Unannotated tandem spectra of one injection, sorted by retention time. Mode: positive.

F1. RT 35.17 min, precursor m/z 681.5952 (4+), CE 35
563.5176,18;
606.4210,23;
634.5247,14;
662.5375,12;
668.4891,47;
672.8358,43;
691.4403,14;
697.3711,15;
715.2375,25;
721.4221,24;
764.0049,22;
810.1450,100;
812.9077,36;
850.5528,45;
907.5075,11;
908.9348,12;
966.7145,22;
1918.7194,12;
1944.6420,14;
1975.2618,22;
1982.7073,11;
1988.1503,17

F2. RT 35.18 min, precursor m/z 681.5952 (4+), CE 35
544.6170,13;
553.6368,15;
563.4191,27;
606.6734,39;
633.0706,14;
634.4628,20;
638.9208,15;
645.0355,25;
662.4705,16;
668.6221,55;
673.1111,80;
691.5118,21;
715.3368,54;
721.4583,32;
810.2804,100;
811.1692,24;
813.1531,39;
850.6832,35;
966.6235,14;
1889.4281,35;
1970.9240,14;
1976.3395,57

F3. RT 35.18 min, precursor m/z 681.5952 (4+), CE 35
563.4456,30;
590.0212,20;
591.6139,22;
606.6400,39;
634.4327,17;
639.0359,19;
644.9372,19;
662.8974,21;
668.6757,53;
669.3521,26;
673.1407,100;
691.7681,21;
697.8944,20;
715.4789,56;
721.4427,31;
809.9465,41;
810.6002,95;
813.3201,64;
851.0667,66;
967.4302,25;
1956.6212,42;
1976.3635,22

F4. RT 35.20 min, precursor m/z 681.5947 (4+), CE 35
544.5961,14;
563.4723,17;
589.7149,11;
591.4518,13;
606.7044,28;
634.5312,14;
638.9990,12;
644.9965,17;
662.3746,10;
668.7008,39;
673.0538,57;
691.6052,10;
697.8195,10;
715.2985,37;
721.4831,21;
810.2941,74;
811.0881,16;
813.2016,42;
850.9702,32;
1929.8636,11;
1989.6252,100;
1998.7501,12

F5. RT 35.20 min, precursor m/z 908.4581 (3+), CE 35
696.8902,10;
710.4580,21;
746.1284,33;
754.6782,15;
792.5020,15;
796.1125,14;
809.9815,73;
810.6353,80;
966.7392,11;
1105.6521,100;
1106.6299,46;
1128.3882,66;
1129.2321,16;
1233.7039,12;
1249.3849,11;
1275.5555,10;
1304.7369,12;
1433.7384,10;
1941.7952,16;
1958.6510,11;
1969.8490,9;
1974.3451,14

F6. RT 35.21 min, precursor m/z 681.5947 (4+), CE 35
563.4669,22;
606.6612,42;
634.4139,30;
638.9440,17;
645.0480,22;
668.7437,79;
673.1683,77;
697.8552,28;
715.5139,58;
721.5114,27;
746.9750,17;
764.0433,17;
810.3644,100;
811.1878,43;
813.3102,55;
850.9068,74;
907.5489,18;
908.7360,19;
966.9536,21;
1942.1713,31;
1972.9220,32;
1976.4835,79

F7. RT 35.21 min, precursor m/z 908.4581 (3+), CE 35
710.6484,22;
711.6904,8;
746.2074,19;
754.5352,8;
792.5294,10;
810.2679,100;
811.2500,20;
893.1985,7;
957.9041,7;
967.2774,9;
1105.6321,61;
1106.6863,32;
1128.4031,32;
1129.2799,13;
1304.7162,9;
1906.6213,14;
1934.3245,10;
1953.3607,7;
1978.8319,21;
1984.3123,18;
1987.4908,9;
1997.3507,24

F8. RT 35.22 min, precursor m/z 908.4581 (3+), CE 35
710.4736,14;
745.9805,11;
746.5959,9;
792.5394,11;
810.1727,87;
966.7209,13;
1105.6196,74;
1106.7490,23;
1119.3817,10;
1128.3602,64;
1275.2601,15;
1714.4349,13;
1917.7440,22;
1957.2333,35;
1960.8082,10;
1973.5328,15;
1975.6414,12;
1986.6161,100;
1990.2389,21;
1992.2714,11;
1996.1658,8;
1999.1442,10

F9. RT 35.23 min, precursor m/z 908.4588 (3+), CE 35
646.1010,11;
696.7010,8;
710.6212,14;
745.9453,14;
746.6188,12;
792.5267,11;
810.1869,100;
811.0472,20;
966.7959,10;
1105.6746,74;
1106.6882,27;
1128.1064,16;
1128.8015,18;
1249.5544,8;
1849.7321,11;
1850.3616,11;
1923.1937,9;
1929.7771,35;
1981.7802,22;
1982.5863,71;
1992.3673,18;
1999.9421,48

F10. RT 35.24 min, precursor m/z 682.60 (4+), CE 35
553.7128,15;
563.4177,29;
589.9837,15;
606.7794,35;
634.5513,17;
639.1640,20;
644.8760,17;
662.6850,20;
668.9202,44;
673.1953,100;
691.7085,31;
697.6373,22;
715.4373,44;
721.5071,34;
746.8596,15;
810.2754,94;
811.2243,39;
813.3001,51;
851.0031,50;
966.8930,15;
1952.6202,13;
1958.4529,26

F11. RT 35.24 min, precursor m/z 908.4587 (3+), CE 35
710.6299,21;
746.0446,25;
754.6733,11;
810.1622,100;
811.2042,29;
893.3124,13;
1105.6569,82;
1106.5862,38;
1107.7568,19;
1127.9921,24;
1128.7559,28;
1923.1644,29;
1938.3344,38;
1953.0560,20;
1954.5066,11;
1955.5598,9;
1964.3185,13;
1972.8666,11;
1988.8499,99;
1990.1322,83;
1992.9929,22;
1993.7581,15

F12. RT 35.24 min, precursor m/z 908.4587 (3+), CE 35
710.4486,16;
746.1247,20;
754.5489,13;
792.5683,14;
801.1363,10;
810.1617,100;
896.9344,8;
957.5582,6;
1105.6609,77;
1106.7252,15;
1128.3356,46;
1150.5392,8;
1216.6125,7;
1233.6615,8;
1249.7374,6;
1275.4628,11;
1304.6709,11;
1974.8478,15;
1975.9197,7;
1978.8524,18;
1993.1981,8;
1993.8522,6

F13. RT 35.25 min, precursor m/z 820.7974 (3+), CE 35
646.9063,15;
771.3771,22;
777.4517,100;
806.1910,17;
809.4124,17;
873.8891,22;
1109.7255,17;
1739.6555,27;
1887.0734,20;
1902.5509,30;
1921.9091,15;
1936.1954,16;
1943.1984,40;
1957.1604,20;
1962.0880,20;
1963.5878,50;
1968.1041,16;
1969.6593,42;
1971.7963,15;
1977.2386,38;
1990.3597,16;
1998.3567,46

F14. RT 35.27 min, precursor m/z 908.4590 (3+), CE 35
711.1390,8;
745.8511,11;
746.7123,9;
754.6886,8;
792.6168,11;
801.0295,10;
810.1525,63;
811.1620,9;
893.3145,8;
1105.6178,43;
1106.6199,16;
1128.2797,38;
1129.1628,7;
1304.8256,8;
1907.6252,18;
1914.6208,7;
1955.0179,7;
1975.8812,7;
1976.9572,17;
1990.2179,9;
1992.0422,9;
1998.7433,100

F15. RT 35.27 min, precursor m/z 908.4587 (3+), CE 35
589.3573,10;
710.6028,33;
745.8759,18;
746.5699,14;
792.5499,17;
793.5254,9;
809.9340,56;
810.6198,76;
957.9125,17;
1105.6035,100;
1106.6388,37;
1107.7144,15;
1128.0785,25;
1129.0089,39;
1150.4902,9;
1233.8390,11;
1888.4247,22;
1917.6676,33;
1933.2723,25;
1945.7903,10;
1957.4779,26;
1963.9222,12

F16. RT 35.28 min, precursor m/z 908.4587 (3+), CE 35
589.6050,10;
646.1656,10;
697.0328,12;
746.1351,29;
754.5941,9;
792.5928,17;
810.1562,100;
893.4797,9;
966.6897,11;
1064.1573,12;
1105.6282,76;
1106.6854,16;
1128.4512,46;
1849.9264,27;
1945.4315,18;
1948.6554,11;
1956.5769,27;
1962.8959,36;
1965.2688,14;
1981.6881,14;
1991.4324,13;
1995.1515,41

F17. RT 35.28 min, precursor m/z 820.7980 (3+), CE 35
647.0860,14;
733.7778,8;
739.6703,26;
762.6581,9;
768.0615,11;
771.4572,14;
772.1816,14;
777.5271,100;
809.3150,14;
873.9063,18;
1051.8685,11;
1108.8967,10;
1838.1674,43;
1925.1014,14;
1939.5753,16;
1948.9856,14;
1965.6614,26;
1967.5419,12;
1968.4430,36;
1977.3129,10;
1986.8278,7;
1992.9830,9

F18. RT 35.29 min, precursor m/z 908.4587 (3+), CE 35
646.1442,10;
697.2245,15;
792.5988,10;
801.2123,15;
810.3028,100;
811.2568,17;
958.0319,14;
966.8112,11;
1105.6287,58;
1106.5735,38;
1107.6860,11;
1128.6960,44;
1877.3176,21;
1928.7030,53;
1932.4520,17;
1941.2899,10;
1945.9056,10;
1970.2198,10;
1982.0214,10;
1982.7789,21;
1988.4750,16;
1997.0295,25

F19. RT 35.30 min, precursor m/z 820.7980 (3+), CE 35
647.1995,20;
733.9107,10;
739.8499,24;
762.7260,7;
767.7820,7;
768.7150,7;
771.2823,10;
772.0681,31;
777.4003,100;
778.0063,42;
809.3745,14;
810.3698,8;
873.8588,10;
930.3600,16;
987.5222,9;
1051.9857,10;
1104.5239,11;
1109.0037,8;
1942.1951,26;
1982.6917,11;
1986.6295,7;
1999.7532,8

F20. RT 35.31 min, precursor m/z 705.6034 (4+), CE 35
644.8321,15;
659.5533,22;
691.6592,20;
696.9182,13;
810.0198,48;
813.0118,49;
966.7578,20;
1904.2469,15;
1908.3646,31;
1945.8073,30;
1948.8334,18;
1954.9213,23;
1967.0466,25;
1975.8114,14;
1982.1843,18;
1986.1234,40;
1986.9128,76;
1988.8336,100;
1990.3209,14;
1994.1469,30;
1996.2787,17;
1999.2345,18

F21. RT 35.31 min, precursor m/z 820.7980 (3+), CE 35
647.2062,12;
733.9482,10;
739.7978,26;
762.5023,8;
768.1207,13;
771.5756,29;
777.3913,100;
796.6459,6;
809.4133,22;
873.8251,10;
930.3035,15;
1104.6232,7;
1109.2417,7;
1906.2546,6;
1957.3293,6;
1963.5447,6;
1971.2191,6;
1976.9552,12;
1978.2128,18;
1979.1915,7;
1981.0187,7;
1992.8610,11

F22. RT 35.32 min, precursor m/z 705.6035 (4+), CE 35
531.4467,27;
659.4919,35;
668.6124,39;
672.8262,19;
677.5157,34;
685.9221,18;
691.6645,25;
692.4911,16;
715.2581,23;
730.7076,15;
763.8809,21;
789.9586,22;
810.4360,100;
813.0957,74;
850.7100,37;
909.2265,15;
967.1646,16;
1002.2764,22;
1973.9930,50;
1983.4081,17;
1994.8258,28;
1997.5793,18

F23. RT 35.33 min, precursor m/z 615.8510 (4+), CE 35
431.9896,5;
549.8983,3;
550.6855,3;
555.3017,20;
571.9780,3;
576.4290,8;
579.1012,5;
582.8691,7;
583.5320,100;
600.3868,10;
647.2501,3;
658.6692,6;
659.3871,3;
701.6203,4;
702.2731,4;
739.8751,59;
740.9094,5;
777.6406,38;
778.5259,8;
1885.7638,3;
1984.9270,4;
1993.8557,3

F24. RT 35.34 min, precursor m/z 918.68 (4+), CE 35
809.9661,4;
845.6429,10;
902.6626,4;
908.5067,12;
976.2263,17;
1030.3492,21;
1073.2611,25;
1105.6299,4;
1127.2448,33;
1825.3938,4;
1898.6110,4;
1924.8383,4;
1937.5399,7;
1948.4901,8;
1971.7482,6;
1972.7449,10;
1976.3231,4;
1980.1174,7;
1987.4095,41;
1995.5424,27;
1998.3953,38;
1999.4142,100

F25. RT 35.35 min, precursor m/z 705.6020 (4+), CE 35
715.2108,6;
810.0137,7;
810.7659,8;
813.5069,5;
850.5623,7;
1036.8591,5;
1816.3260,12;
1899.0891,6;
1925.0741,16;
1933.2623,7;
1947.1466,100;
1964.9811,14;
1966.0266,27;
1967.1295,8;
1971.0529,49;
1981.4358,6;
1982.3102,32;
1984.7321,22;
1990.1937,6;
1998.1013,16;
1998.9293,16;
1999.7897,10

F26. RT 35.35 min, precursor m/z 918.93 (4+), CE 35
810.3230,16;
908.6721,29;
976.4114,53;
1030.3851,67;
1073.3933,55;
1127.3123,53;
1811.8302,30;
1850.7885,16;
1889.2616,74;
1929.2981,43;
1937.3851,27;
1939.2029,17;
1940.0295,100;
1953.3605,64;
1954.2584,15;
1970.9397,35;
1971.6686,51;
1973.9320,81;
1975.0760,16;
1988.3065,82;
1994.4020,67;
1997.6210,66

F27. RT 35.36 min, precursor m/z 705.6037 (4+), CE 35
606.3234,5;
659.4886,8;
764.2974,7;
810.0303,5;
813.1769,11;
851.3554,9;
873.6284,6;
1814.5311,6;
1842.9611,7;
1899.1224,5;
1909.2551,15;
1921.0023,100;
1949.6749,16;
1960.9218,8;
1963.0140,9;
1967.2159,11;
1970.2156,18;
1976.6960,43;
1977.5358,6;
1979.4222,13;
1985.5004,5;
1998.8196,5

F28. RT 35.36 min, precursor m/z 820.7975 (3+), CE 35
647.1104,10;
739.6730,25;
767.9185,18;
771.4610,21;
777.3770,100;
796.8110,10;
809.5333,12;
873.8309,8;
930.3841,16;
987.1082,7;
1869.9144,26;
1917.1848,9;
1932.9110,11;
1940.0245,33;
1944.5061,11;
1947.1051,29;
1963.3386,7;
1980.0759,6;
1980.8590,9;
1993.1058,7;
1994.9817,8;
1997.3236,46

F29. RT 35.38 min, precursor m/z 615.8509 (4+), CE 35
431.8011,3;
549.9774,3;
550.8206,3;
555.1801,26;
572.2304,6;
576.3799,15;
579.0988,7;
583.3865,100;
584.1735,4;
585.1472,2;
600.4326,17;
658.6438,4;
701.7061,7;
734.0853,4;
739.7894,63;
777.5241,52;
1938.8114,5;
1951.1652,4;
1968.7258,5;
1982.6204,6;
1993.8820,22;
1999.8337,2

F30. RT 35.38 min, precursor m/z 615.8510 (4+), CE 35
526.5806,6;
555.0010,33;
583.3012,100;
600.4012,5;
739.6399,61;
740.2845,16;
777.4440,49;
1902.7074,7;
1941.9705,9;
1944.5920,14;
1969.6174,7;
1971.3014,6;
1973.4166,12;
1977.6036,6;
1991.2513,51;
1991.9817,6;
1993.3217,13;
1994.6703,11;
1996.3451,10;
1998.3092,10;
1999.0311,22;
1999.8512,5

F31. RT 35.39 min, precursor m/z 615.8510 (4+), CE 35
555.0792,18;
576.2957,17;
578.8574,4;
582.7443,4;
583.5185,100;
600.4749,10;
647.2227,5;
658.7999,5;
739.8370,66;
740.8106,3;
777.3743,23;
777.9991,22;
1931.3300,7;
1945.0968,24;
1949.7483,6;
1952.1057,5;
1961.0334,5;
1968.4579,10;
1980.7704,4;
1984.8710,5;
1993.8851,23;
1997.4108,27

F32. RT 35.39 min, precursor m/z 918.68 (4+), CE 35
657.1856,11;
810.0130,12;
845.7127,15;
902.6165,12;
908.6838,33;
976.3492,52;
1030.3547,52;
1073.2476,63;
1105.7090,10;
1127.2646,76;
1905.4723,16;
1924.3479,84;
1942.1632,47;
1956.7845,38;
1965.7177,28;
1975.0735,25;
1980.2867,53;
1983.0612,26;
1984.5409,12;
1991.4319,13;
1995.1530,46;
1996.5524,100

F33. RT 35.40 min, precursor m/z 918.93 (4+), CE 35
809.9169,14;
845.7441,20;
903.1353,12;
908.6998,30;
976.3788,68;
1030.4330,84;
1073.3640,38;
1127.3873,100;
1128.1821,9;
1903.2623,15;
1932.6466,9;
1935.3715,18;
1948.0631,98;
1974.7726,8;
1976.6956,15;
1978.5388,11;
1982.2008,6;
1983.0602,92;
1991.8475,10;
1992.5839,11;
1994.6488,15;
1995.8073,18

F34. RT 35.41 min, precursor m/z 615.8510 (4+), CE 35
431.7692,3;
549.8148,4;
555.1230,27;
572.1439,3;
576.5303,7;
579.0441,6;
583.3657,100;
585.2383,3;
600.4876,15;
647.0624,3;
658.6393,5;
659.3144,2;
701.8171,6;
739.7891,62;
771.3668,3;
777.5616,49;
1939.5734,4;
1951.6184,13;
1973.3219,3;
1990.3004,8;
1993.4125,3;
1996.5339,11

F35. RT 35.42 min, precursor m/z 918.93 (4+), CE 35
274.0242,4;
810.2204,14;
845.7322,13;
902.9919,6;
908.7040,26;
948.1491,7;
976.3444,39;
1030.3730,41;
1073.3954,51;
1127.3984,100;
1128.5674,14;
1275.5651,6;
1362.4943,6;
1785.4286,13;
1889.7115,12;
1932.1331,24;
1936.4080,8;
1964.2405,8;
1966.0402,10;
1974.5551,47;
1987.1285,20;
1995.9030,6

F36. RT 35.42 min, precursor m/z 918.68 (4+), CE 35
810.1823,17;
845.5821,17;
908.5863,30;
976.2520,54;
1030.3555,58;
1073.3342,36;
1105.7014,14;
1127.3717,100;
1884.3773,9;
1916.4589,9;
1930.6383,14;
1939.2169,10;
1947.3473,11;
1948.2137,8;
1958.2640,6;
1967.2357,57;
1981.6238,23;
1983.1202,11;
1983.8356,26;
1994.2468,9;
1998.0398,46;
1999.5261,6

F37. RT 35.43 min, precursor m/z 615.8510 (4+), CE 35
431.9419,7;
549.7531,3;
555.0696,19;
555.6789,5;
576.3934,8;
579.0373,6;
582.8911,6;
583.4998,100;
585.0483,4;
600.4705,14;
658.7056,9;
701.6829,5;
739.8634,82;
771.6655,4;
777.3505,41;
778.0456,12;
1912.5128,7;
1939.2908,3;
1983.7411,4;
1994.9075,5;
1996.2738,3;
1997.9774,24

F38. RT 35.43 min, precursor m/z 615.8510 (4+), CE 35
431.8582,4;
549.9184,3;
550.8095,3;
555.0785,25;
572.0765,7;
576.3198,8;
578.8863,5;
583.2968,100;
584.3780,4;
600.4358,10;
701.8875,4;
703.8710,3;
733.8094,2;
739.7386,77;
771.7780,3;
777.4050,49;
1879.8795,3;
1934.4939,11;
1942.8762,12;
1972.0338,3;
1992.1139,5;
1996.2878,6

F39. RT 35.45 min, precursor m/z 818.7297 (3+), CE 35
691.5298,17;
697.3433,11;
715.3007,67;
745.9150,12;
757.9240,20;
763.9813,46;
801.2712,22;
810.1927,52;
836.4276,22;
909.2462,16;
966.3494,10;
966.9912,16;
1002.1828,49;
1045.6444,22;
1046.3928,15;
1081.4204,100;
1145.3721,26;
1972.6610,45;
1978.9651,18;
1986.5452,46;
1989.9991,11;
1999.7616,20

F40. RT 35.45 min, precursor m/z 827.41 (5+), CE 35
770.5723,2;
790.4284,3;
938.5776,6;
963.0413,100;
964.3313,2;
987.7640,6;
1951.5023,3;
1978.5133,3;
1981.4889,2

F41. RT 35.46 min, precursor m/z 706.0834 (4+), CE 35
556.9496,84;
557.5958,47;
646.6040,24;
652.4050,100;
677.2542,23;
679.6816,43;
689.0345,36;
695.0978,70;
738.1241,74;
780.7769,54;
813.2980,26;
819.1642,39;
846.8268,22;
847.6631,26;
855.4734,83;
856.1938,91;
873.8694,36;
874.4731,84;
1954.8922,48;
1968.9276,25;
1976.5770,43;
1980.9974,23

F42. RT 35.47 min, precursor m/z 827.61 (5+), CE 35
770.5218,3;
790.4396,2;
938.5750,4;
963.1419,100;
987.7795,5;
1891.1345,2

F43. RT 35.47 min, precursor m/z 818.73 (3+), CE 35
691.4705,14;
697.1846,18;
710.5953,11;
715.1347,39;
746.0547,15;
757.8731,10;
763.7994,50;
801.1624,20;
806.9299,8;
809.9538,18;
836.4287,22;
909.1797,16;
966.7878,15;
1002.1643,46;
1045.7073,36;
1081.1578,100;
1145.3733,26;
1922.7975,9;
1944.4010,15;
1956.4900,86;
1983.5646,9;
1985.7068,28

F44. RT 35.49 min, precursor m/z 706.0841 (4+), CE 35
512.5776,17;
548.0522,15;
557.0745,88;
582.3702,15;
611.3172,20;
641.8993,15;
652.3610,84;
679.7930,19;
684.2758,30;
695.0615,42;
738.1458,100;
774.9738,25;
780.5737,18;
807.0652,16;
818.8039,56;
847.3596,24;
855.7284,100;
856.5473,40;
873.9600,57;
874.5971,28;
1933.3414,14;
1988.6757,98

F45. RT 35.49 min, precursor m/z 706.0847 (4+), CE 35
556.8955,46;
557.5505,42;
642.1223,28;
652.4432,54;
679.6895,41;
684.2239,19;
689.0569,15;
695.1005,50;
737.9058,44;
738.7764,19;
780.7131,30;
813.0936,17;
818.5601,18;
819.3083,22;
846.9958,18;
855.8126,100;
856.7662,30;
868.5312,19;
873.8537,26;
874.5251,38;
1938.3953,23;
1999.8705,16

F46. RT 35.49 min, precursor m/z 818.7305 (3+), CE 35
668.6193,12;
691.6024,21;
697.4442,15;
715.1894,44;
746.1356,15;
757.9424,13;
763.9134,30;
801.2519,16;
810.1264,34;
836.4570,18;
966.5158,11;
1002.2861,44;
1036.7311,10;
1045.5574,17;
1046.2576,17;
1072.3425,11;
1081.2939,100;
1145.3480,31;
1921.4283,12;
1939.5878,13;
1964.6532,15;
1981.4325,19

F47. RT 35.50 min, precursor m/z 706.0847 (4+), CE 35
557.0705,65;
642.0202,17;
646.5741,15;
652.0387,20;
652.7188,31;
675.5873,15;
679.5616,16;
689.3154,16;
695.0970,32;
732.0785,13;
738.0635,39;
740.3576,12;
780.8658,28;
818.5349,15;
831.5438,11;
847.5446,13;
855.7289,100;
856.6711,11;
868.2488,14;
874.1960,54;
1984.7371,33;
1985.8422,32

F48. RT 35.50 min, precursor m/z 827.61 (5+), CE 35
770.7009,3;
938.6325,5;
963.1226,100;
964.5724,4;
987.8495,8;
1906.8679,4;
1947.6884,4;
1950.0212,3;
1966.5935,2;
1974.8456,2;
1979.7142,2;
1983.7633,9;
1989.0066,3

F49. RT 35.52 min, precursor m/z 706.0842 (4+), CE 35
503.5524,13;
557.0636,79;
642.3426,25;
652.4549,71;
675.3366,15;
677.0754,14;
679.9227,22;
695.0922,48;
738.1487,64;
780.8138,26;
807.2747,16;
818.9532,39;
831.3558,20;
847.1265,26;
855.7414,100;
856.4843,26;
868.3021,22;
874.1538,49;
1930.3269,16;
1986.6974,32;
1990.9664,15;
1998.8859,13

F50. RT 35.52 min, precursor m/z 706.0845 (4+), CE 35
557.1506,86;
642.6438,17;
652.4078,56;
675.4900,18;
679.6588,18;
684.2739,17;
689.0566,16;
695.0610,31;
737.8908,20;
738.5549,23;
780.9523,32;
813.2155,18;
819.0295,38;
847.1099,18;
855.7097,100;
856.7034,24;
868.5212,17;
874.0139,30;
874.6824,22;
1964.7053,22;
1987.1342,23;
1989.1459,13

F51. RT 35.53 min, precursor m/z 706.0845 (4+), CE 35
512.3463,13;
557.1450,81;
642.0263,23;
646.2850,15;
652.3677,72;
694.9418,38;
732.0337,15;
738.0790,63;
774.9643,16;
780.8347,30;
818.8109,49;
846.8598,15;
847.6918,12;
855.6946,100;
856.5124,17;
868.3926,12;
874.1468,74;
1955.8893,16;
1964.6329,25;
1983.3523,15;
1984.6205,33;
1999.1544,13

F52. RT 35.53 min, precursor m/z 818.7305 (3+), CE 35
691.5842,38;
697.2623,23;
715.2814,67;
745.9041,18;
758.1321,17;
764.0822,88;
801.4817,18;
807.0632,20;
810.0358,59;
836.4182,22;
909.1913,24;
966.7988,29;
1002.2498,74;
1045.8901,58;
1081.1213,100;
1081.7375,70;
1145.3207,39;
1920.2810,68;
1930.6970,20;
1965.0375,16;
1967.7063,35;
1983.8485,36

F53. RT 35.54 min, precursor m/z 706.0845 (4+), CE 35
512.5800,15;
557.0840,85;
557.9823,14;
642.0139,16;
646.5986,15;
652.4434,45;
677.2543,20;
679.7013,21;
695.1666,31;
697.7078,13;
737.9368,35;
738.7355,26;
780.7475,32;
819.0273,35;
847.0535,15;
855.7664,100;
856.6807,26;
868.5259,13;
874.1021,44;
875.0126,13;
1933.0770,25;
1964.1417,17

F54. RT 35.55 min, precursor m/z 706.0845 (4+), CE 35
557.0971,100;
642.1971,18;
652.5443,75;
675.6567,18;
684.2028,21;
689.5449,15;
694.7573,27;
695.5786,19;
738.1700,52;
780.4058,15;
781.0237,25;
812.9902,18;
818.5609,25;
819.3159,43;
831.7097,17;
847.1237,27;
855.4996,60;
856.1661,71;
868.4675,27;
874.2168,64;
1979.7629,48;
1980.8455,16

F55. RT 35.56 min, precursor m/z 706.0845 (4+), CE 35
503.5651,12;
557.0853,80;
611.4462,13;
642.1479,20;
646.5216,13;
652.3917,51;
679.8804,28;
684.1117,13;
688.6777,13;
693.4820,12;
695.0605,48;
738.1311,72;
740.2886,13;
775.1276,13;
780.8168,31;
818.8535,39;
846.7908,17;
855.7160,100;
868.4522,26;
874.1430,73;
1923.8004,41;
1962.3627,21

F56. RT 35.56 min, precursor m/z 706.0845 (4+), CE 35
557.0126,100;
642.2228,29;
652.3561,68;
675.7132,20;
677.4057,20;
684.1693,23;
695.0629,29;
732.1360,25;
737.9723,36;
738.7195,19;
780.8134,30;
782.8387,17;
818.6243,35;
819.3787,25;
846.8658,19;
847.7300,18;
855.4115,47;
856.1556,83;
874.1914,62;
1964.4329,18;
1967.1996,26;
1996.7083,18

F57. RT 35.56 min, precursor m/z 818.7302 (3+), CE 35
668.6004,10;
691.4864,14;
697.6060,10;
710.5381,8;
715.1738,37;
721.2606,7;
745.9324,13;
757.8420,9;
763.8287,46;
800.8629,10;
801.6426,9;
809.9796,16;
836.4616,17;
909.0926,8;
966.5353,17;
1002.2289,40;
1036.4758,9;
1045.6477,31;
1072.3638,10;
1081.2703,100;
1145.0791,17;
1145.7004,11

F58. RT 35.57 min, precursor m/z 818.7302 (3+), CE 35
668.7754,13;
691.6118,30;
697.7031,21;
715.3793,82;
746.2476,22;
758.0729,23;
763.9620,58;
801.2855,16;
810.0775,56;
810.7490,18;
836.4361,25;
837.4423,13;
909.1631,13;
966.9440,22;
1002.3486,49;
1045.8680,45;
1080.9824,55;
1081.7616,100;
1145.0535,13;
1145.7493,22;
1965.1735,41;
1992.5148,24

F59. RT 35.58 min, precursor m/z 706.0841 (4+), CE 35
512.5211,15;
556.8976,60;
557.5153,44;
642.5325,15;
646.5294,21;
652.1187,24;
652.7938,36;
677.4775,15;
680.0141,17;
684.1205,25;
695.0786,37;
697.8143,22;
738.2512,48;
780.6698,25;
813.1172,15;
818.7621,35;
819.7758,15;
831.5896,18;
855.6937,100;
856.7509,33;
874.3530,64;
1979.5525,18

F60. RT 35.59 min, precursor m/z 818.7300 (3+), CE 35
668.4256,10;
691.3508,25;
697.2781,14;
715.2138,53;
746.0633,17;
757.9338,13;
763.7614,27;
810.0568,28;
836.4547,27;
908.9219,11;
966.6941,10;
1002.1707,42;
1045.7164,41;
1081.2079,100;
1145.2927,43;
1923.0321,39;
1955.3187,41;
1975.8356,13;
1981.2477,23;
1988.8846,18;
1990.7533,88;
1999.8756,17

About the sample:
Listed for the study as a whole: food metagenome, blank sample
Instrument: LTQ-FT (Thermo Fisher Scientific)
This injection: organism: food metagenome; food: Liquid milk
Dataset: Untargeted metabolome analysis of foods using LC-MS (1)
